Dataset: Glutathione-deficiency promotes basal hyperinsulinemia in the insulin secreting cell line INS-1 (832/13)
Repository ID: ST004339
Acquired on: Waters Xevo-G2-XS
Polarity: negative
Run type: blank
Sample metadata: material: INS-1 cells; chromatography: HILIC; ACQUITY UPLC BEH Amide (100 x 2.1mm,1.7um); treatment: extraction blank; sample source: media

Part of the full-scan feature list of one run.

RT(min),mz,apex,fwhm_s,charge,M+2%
9.72,417.209,5.6e3,11,1,-
9.72,353.213,4.1e3,12,-,-
9.73,514.312,4.0e3,11,-,-
9.73,183.011,1.0e4,10,-,-
9.75,282.251,1.5e4,14,-,-
9.75,257.237,4.4e3,8,-,-
9.78,295.263,2.3e4,20,1,-
9.78,269.246,1.1e4,3,1,-
9.78,257.241,4.2e3,3,-,-
9.82,257.237,3.5e3,6,-,-
9.91,398.120,3.4e3,13,-,-
9.97,269.246,6.3e3,5,-,-
9.98,156.011,4.7e3,19,-,-
9.99,425.121,4.3e3,17,-,-
10.01,135.969,3.8e3,20,-,-
10.02,212.223,3.2e4,39,-,-
10.02,212.339,8.6e3,16,-,-
10.02,300.952,5.4e3,42,-,-
10.02,146.964,5.3e3,10,-,-
10.04,280.962,3.3e3,21,-,-
10.06,140.998,5.7e3,35,1,-
10.06,431.146,3.6e3,5,1,20
10.06,179.983,3.5e3,30,-,-
10.07,242.104,6.3e3,4,-,-
10.07,166.982,5.6e3,9,-,-
10.07,218.975,4.3e3,37,-,-
10.07,221.031,2.8e4,15,-,-
10.07,95.978,2.0e4,33,-,-
10.07,431.150,4.0e3,11,-,-
10.08,96.976,1.5e4,28,-,-
10.08,156.944,1.0e4,27,-,-
10.08,295.131,3.4e3,24,1,-
10.08,222.031,4.8e3,15,-,-
10.08,268.128,4.5e3,23,-,-
10.08,75.961,4.4e3,35,-,-
10.08,257.960,4.2e3,25,-,-
10.08,280.996,3.7e3,4,1,-
10.09,174.954,1.3e4,16,-,-
10.09,77.968,7.8e3,30,-,-
10.09,425.257,4.5e3,64,-,-
10.09,180.985,3.3e3,2,-,-
10.09,178.983,3.0e4,26,-,-
10.09,173.957,1.6e4,19,-,-
10.09,176.928,3.4e3,17,-,-
10.11,92.963,8.8e3,32,-,-
10.12,232.922,3.6e4,6,1,12
10.12,325.367,5.3e3,62,1,-
10.12,292.892,4.8e3,17,-,-
10.12,258.961,3.6e3,9,-,-
10.13,256.962,3.0e4,18,-,-
10.14,234.923,4.1e3,14,-,-
10.14,239.090,3.3e3,3,-,-
10.14,257.237,3.2e3,15,-,-
10.16,278.941,3.2e3,17,-,-
10.18,282.251,8.9e3,24,-,-
10.20,265.149,9.4e3,3,-,-
10.20,233.923,4.4e3,2,-,-
10.20,341.202,3.7e3,4,-,-
10.22,248.079,5.4e3,37,-,-
10.23,284.267,1.8e4,11,-,-
10.23,254.983,7.7e3,46,-,-
10.23,233.926,4.1e3,2,-,-
10.25,242.104,4.6e3,2,-,-
10.25,239.090,4.0e3,4,-,-
10.25,227.201,3.8e3,7,-,-
10.26,269.249,7.7e3,18,-,-
10.27,233.923,3.3e3,7,-,-
10.27,341.197,3.9e3,17,-,-
10.31,239.087,4.1e3,5,-,-
10.32,137.939,4.2e3,91,-,-
10.32,227.201,3.2e3,2,-,-
10.34,235.074,4.5e3,7,-,-
10.35,259.070,3.9e3,3,-,-
10.35,242.101,4.6e3,4,-,-
10.38,232.925,1.9e4,13,-,-
10.39,242.104,5.0e3,4,-,-
10.40,341.198,4.2e3,6,-,-
10.40,239.087,3.8e3,3,-,-
10.41,221.031,1.2e4,12,-,-
10.42,239.090,3.5e3,2,-,-
10.43,235.074,4.4e3,15,-,-
10.43,242.104,4.8e3,7,-,-
10.47,235.077,4.5e3,3,-,-
10.49,239.090,3.3e3,3,1,-
10.50,242.101,4.9e3,4,-,-
10.53,341.198,4.4e3,33,-,-
10.53,259.073,3.5e3,7,1,-
10.56,269.246,6.1e3,2,-,-
10.56,239.090,3.2e3,4,-,-
10.57,198.993,4.2e3,14,-,-
10.58,221.028,9.6e3,4,-,-
10.58,235.077,4.0e3,4,-,-
10.60,238.091,4.8e3,4,-,-
10.62,135.944,1.1e4,97,-,-
10.62,232.922,2.0e4,3,-,-
10.67,232.922,1.8e4,2,-,-
10.67,198.989,3.6e3,6,-,-
10.71,232.925,1.8e4,22,-,-
10.71,256.958,1.1e4,3,-,-
10.75,221.031,9.0e3,12,-,-
10.75,269.246,5.9e3,5,-,-
10.78,242.104,4.6e3,6,-,-
10.78,198.992,3.5e3,39,-,-
10.87,238.094,4.7e3,11,-,-
10.87,248.079,3.7e3,15,-,-
10.87,269.249,6.6e3,28,-,-
10.89,242.101,4.5e3,2,-,-
10.92,282.251,7.0e3,38,-,-
10.93,254.905,4.0e3,2,-,-
10.99,221.028,6.7e3,2,-,-
10.99,242.101,4.2e3,12,-,-
11.03,248.079,3.6e3,8,2,-
11.06,221.031,7.0e3,38,-,-
11.07,265.146,1.3e4,68,-,-
11.07,174.957,4.1e3,3,-,-
11.10,235.074,4.1e3,15,-,-
11.13,232.925,2.4e4,8,-,-
11.13,232.922,2.1e4,6,-,-
11.13,183.010,3.8e3,78,-,-
11.15,425.256,3.5e3,13,-,-
11.17,425.262,3.2e3,3,-,-
11.18,242.104,4.0e3,4,-,-
11.22,238.094,3.7e3,7,-,-
11.24,242.104,4.1e3,3,-,-
11.24,309.173,3.5e3,73,-,-
11.25,254.905,4.9e3,14,-,-
11.33,234.923,3.6e3,22,-,-
11.34,238.094,3.7e3,2,-,-
11.34,235.074,3.4e3,13,-,-
11.34,254.905,5.4e3,5,-,-
11.36,269.249,6.3e3,13,-,-
11.36,198.989,3.2e3,5,-,-
11.37,233.926,3.9e3,5,-,-
11.38,425.258,3.3e3,13,-,-
11.40,282.251,6.2e3,4,-,-
11.43,256.958,1.4e4,3,-,-
11.44,254.905,6.4e3,3,-,-
11.44,238.094,3.5e3,7,-,-
11.49,234.920,4.1e3,3,-,-
11.49,183.013,3.4e3,3,-,-
11.50,198.995,3.5e3,8,-,-
11.50,238.091,3.2e3,3,-,-
11.51,242.174,3.8e3,3,-,-
11.51,232.925,3.3e4,22,-,-
11.51,256.962,1.7e4,39,-,-
11.51,313.167,3.7e3,101,-,-
11.55,313.163,3.4e3,5,1,-
11.55,341.198,3.9e3,36,-,-
11.55,242.101,3.8e3,10,-,-
11.56,256.958,1.7e4,4,-,-
11.60,227.201,3.7e3,16,-,-
11.61,278.941,4.0e3,10,-,-
11.64,233.923,6.3e3,27,-,-
11.65,341.196,3.5e3,4,-,-
11.66,135.970,6.1e3,9,-,-
11.67,425.262,3.3e3,7,-,-
11.68,233.926,6.0e3,3,-,-
11.69,135.944,5.4e3,2,-,-
11.69,341.202,3.5e3,4,-,-
11.70,221.028,6.8e3,3,-,-
11.70,269.249,6.2e3,8,-,-
11.74,221.031,6.6e3,8,-,-
11.74,248.079,4.8e3,46,-,-
11.74,176.928,3.3e3,12,-,-
11.75,242.104,3.6e3,3,-,-
11.76,254.908,9.4e3,3,-,-
11.78,282.254,6.5e3,3,-,-
11.82,242.104,4.0e3,3,-,-
11.84,256.962,2.4e4,17,-,-
11.84,227.201,3.9e3,10,-,-
11.86,234.923,5.7e3,25,-,-
11.86,227.198,3.2e3,3,-,-
11.86,254.905,9.9e3,24,-,-
11.86,269.249,6.9e3,3,-,-
11.91,234.920,6.2e3,5,-,-
11.91,278.941,4.9e3,16,-,-
11.91,176.928,3.8e3,13,-,-
11.94,278.937,4.7e3,2,1,-
11.95,234.920,6.1e3,3,-,-
11.98,337.200,4.9e3,3,-,-
